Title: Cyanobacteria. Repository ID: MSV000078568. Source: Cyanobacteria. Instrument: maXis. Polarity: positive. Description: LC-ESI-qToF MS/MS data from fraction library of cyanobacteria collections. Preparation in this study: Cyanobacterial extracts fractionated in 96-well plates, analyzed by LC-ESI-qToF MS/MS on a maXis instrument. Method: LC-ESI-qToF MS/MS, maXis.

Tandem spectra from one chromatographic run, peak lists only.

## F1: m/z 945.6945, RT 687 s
|m/z|intensità|
|---:|---:|
|184.889|44|
|315.158|47|
|438.498|61|
|441.290|70|
|467.561|50|
|659.384|47|
|747.552|50|
|941.710|55|
|943.665|160|
|945.684|1000|

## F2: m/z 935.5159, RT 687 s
|m/z|intensità|
|---:|---:|
|226.949|62|
|519.284|75|
|521.304|57|
|522.310|58|
|629.225|72|
|799.528|1000|
|800.533|379|
|801.530|128|
|802.535|54|
|889.520|57|

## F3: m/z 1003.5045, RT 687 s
|m/z|intensità|
|---:|---:|
|158.960|161|
|226.948|218|
|362.927|131|
|494.563|304|
|559.277|139|
|562.309|144|
|799.531|1000|
|800.534|391|
|957.486|228|
|958.491|137|

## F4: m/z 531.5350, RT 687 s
|m/z|intensità|
|---:|---:|
|221.167|144|
|253.152|203|
|284.326|141|
|458.409|158|
|528.488|175|
|529.378|203|
|529.438|292|
|529.505|247|
|529.541|210|
|531.529|1000|

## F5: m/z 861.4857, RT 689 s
|m/z|intensità|
|---:|---:|
|516.424|164|
|551.501|153|
|583.252|208|
|584.253|176|
|605.241|153|
|606.242|243|
|799.531|486|
|859.464|169|
|859.700|336|
|861.474|1000|

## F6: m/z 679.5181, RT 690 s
|m/z|intensità|
|---:|---:|
|185.076|55|
|240.229|46|
|289.118|91|
|425.301|52|
|439.492|46|
|456.855|49|
|495.257|47|
|677.462|117|
|677.531|148|
|679.509|1000|

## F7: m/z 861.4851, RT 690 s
|m/z|intensità|
|---:|---:|
|583.255|199|
|584.255|92|
|605.234|155|
|638.486|95|
|791.526|116|
|797.510|112|
|799.521|102|
|859.573|115|
|859.700|287|
|861.476|1000|

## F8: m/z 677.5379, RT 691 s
|m/z|intensità|
|---:|---:|
|150.059|64|
|164.913|92|
|226.950|57|
|232.916|57|
|552.957|60|
|674.411|69|
|675.277|73|
|675.448|64|
|675.467|97|
|677.534|1000|

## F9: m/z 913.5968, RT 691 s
|m/z|intensità|
|---:|---:|
|495.564|166|
|565.257|172|
|579.264|378|
|631.328|190|
|773.520|511|
|774.517|536|
|775.527|293|
|779.530|389|
|910.560|223|
|913.585|1000|

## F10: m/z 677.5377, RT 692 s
|m/z|intensità|
|---:|---:|
|164.918|67|
|207.101|49|
|541.239|47|
|607.452|57|
|636.425|63|
|674.009|53|
|675.297|56|
|675.433|57|
|675.477|71|
|677.529|1000|

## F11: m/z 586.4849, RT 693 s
|m/z|intensità|
|---:|---:|
|154.047|67|
|173.129|63|
|241.188|97|
|259.203|60|
|259.229|58|
|313.271|186|
|425.239|61|
|584.377|60|
|584.466|80|
|586.479|1000|

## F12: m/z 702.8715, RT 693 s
|m/z|intensità|
|---:|---:|
|158.961|449|
|226.948|955|
|362.928|398|
|430.914|1000|
|494.566|381|
|686.462|307|
|698.989|443|
|699.533|619|
|699.971|335|
|700.544|784|

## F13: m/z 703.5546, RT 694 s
|m/z|intensità|
|---:|---:|
|158.959|194|
|226.949|253|
|276.984|103|
|430.910|308|
|432.914|91|
|498.900|102|
|566.888|114|
|567.883|96|
|700.009|119|
|703.544|1000|

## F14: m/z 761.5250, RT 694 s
|m/z|intensità|
|---:|---:|
|469.271|233|
|470.272|132|
|480.557|89|
|484.301|107|
|533.312|94|
|565.377|84|
|759.468|92|
|759.537|134|
|759.587|99|
|761.516|1000|

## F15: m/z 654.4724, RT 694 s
|m/z|intensità|
|---:|---:|
|158.965|51|
|449.196|53|
|583.330|51|
|586.477|1000|
|587.480|491|
|588.487|187|
|609.462|65|
|651.436|51|
|652.416|65|
|652.510|70|

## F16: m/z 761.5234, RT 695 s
|m/z|intensità|
|---:|---:|
|280.310|45|
|469.271|82|
|483.291|182|
|519.285|44|
|520.291|94|
|533.302|49|
|599.471|47|
|697.490|72|
|759.546|105|
|761.515|1000|

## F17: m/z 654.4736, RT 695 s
|m/z|intensità|
|---:|---:|
|158.960|57|
|457.302|60|
|586.478|1000|
|587.482|457|
|588.490|70|
|608.471|96|
|609.448|105|
|651.486|101|
|652.418|81|
|652.487|60|

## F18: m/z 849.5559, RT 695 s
|m/z|intensità|
|---:|---:|
|545.310|250|
|586.487|167|
|779.510|171|
|779.553|119|
|780.531|209|
|845.563|115|
|845.615|113|
|846.615|119|
|847.580|123|
|849.550|1000|

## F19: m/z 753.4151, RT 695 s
|m/z|intensità|
|---:|---:|
|226.949|66|
|693.341|114|
|709.380|1000|
|710.383|986|
|711.380|909|
|712.380|631|
|713.380|125|
|749.513|165|
|750.517|98|
|751.513|89|

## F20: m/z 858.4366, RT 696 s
|m/z|intensità|
|---:|---:|
|158.962|371|
|226.948|1000|
|270.982|338|
|294.943|658|
|583.251|502|
|586.479|982|
|587.468|316|
|605.233|298|
|791.515|327|
|855.518|215|

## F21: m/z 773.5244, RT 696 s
|m/z|intensità|
|---:|---:|
|226.949|90|
|362.924|35|
|495.291|53|
|496.294|44|
|497.303|67|
|498.905|33|
|519.289|64|
|523.328|58|
|771.494|43|
|773.516|1000|

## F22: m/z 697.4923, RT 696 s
|m/z|intensità|
|---:|---:|
|285.240|52|
|313.270|45|
|430.909|53|
|441.242|125|
|442.255|50|
|469.277|119|
|470.276|50|
|497.308|121|
|694.621|50|
|697.482|1000|

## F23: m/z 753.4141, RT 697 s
|m/z|intensità|
|---:|---:|
|693.345|100|
|694.343|60|
|695.343|73|
|709.378|1000|
|710.382|816|
|711.376|768|
|712.380|336|
|713.382|97|
|749.510|91|
|750.514|119|

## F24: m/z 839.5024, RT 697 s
|m/z|intensità|
|---:|---:|
|164.921|154|
|226.951|338|
|566.879|236|
|613.475|211|
|614.496|191|
|773.516|1000|
|774.514|285|
|775.529|412|
|776.531|209|
|839.496|327|

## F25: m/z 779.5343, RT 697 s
|m/z|intensità|
|---:|---:|
|147.039|79|
|423.273|65|
|494.572|115|
|495.290|82|
|496.297|95|
|775.525|1000|
|776.468|81|
|776.534|736|
|777.543|443|
|777.626|95|

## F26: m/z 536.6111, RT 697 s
|m/z|intensità|
|---:|---:|
|142.941|1000|
|228.264|500|
|279.198|563|
|285.250|550|
|399.378|550|
|453.822|762|
|459.031|612|
|483.917|563|
|520.213|525|
|534.564|575|

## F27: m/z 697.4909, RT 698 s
|m/z|intensità|
|---:|---:|
|404.923|86|
|430.920|109|
|441.245|77|
|469.281|277|
|470.281|123|
|562.962|92|
|656.486|77|
|682.913|79|
|694.427|77|
|697.487|1000|

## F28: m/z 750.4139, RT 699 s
|m/z|intensità|
|---:|---:|
|470.280|39|
|653.319|39|
|693.348|61|
|695.350|38|
|709.384|1000|
|710.386|372|
|711.381|463|
|712.381|250|
|747.503|188|
|748.507|157|

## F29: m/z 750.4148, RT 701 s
|m/z|intensità|
|---:|---:|
|469.277|52|
|693.350|80|
|709.382|1000|
|710.383|524|
|711.381|634|
|712.384|245|
|713.386|35|
|747.504|180|
|747.852|37|
|748.505|170|

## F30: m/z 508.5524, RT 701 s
|m/z|intensità|
|---:|---:|
|144.134|67|
|229.789|67|
|256.260|144|
|256.307|78|
|257.273|78|
|270.320|136|
|288.264|84|
|493.478|115|
|506.565|94|
|508.552|1000|
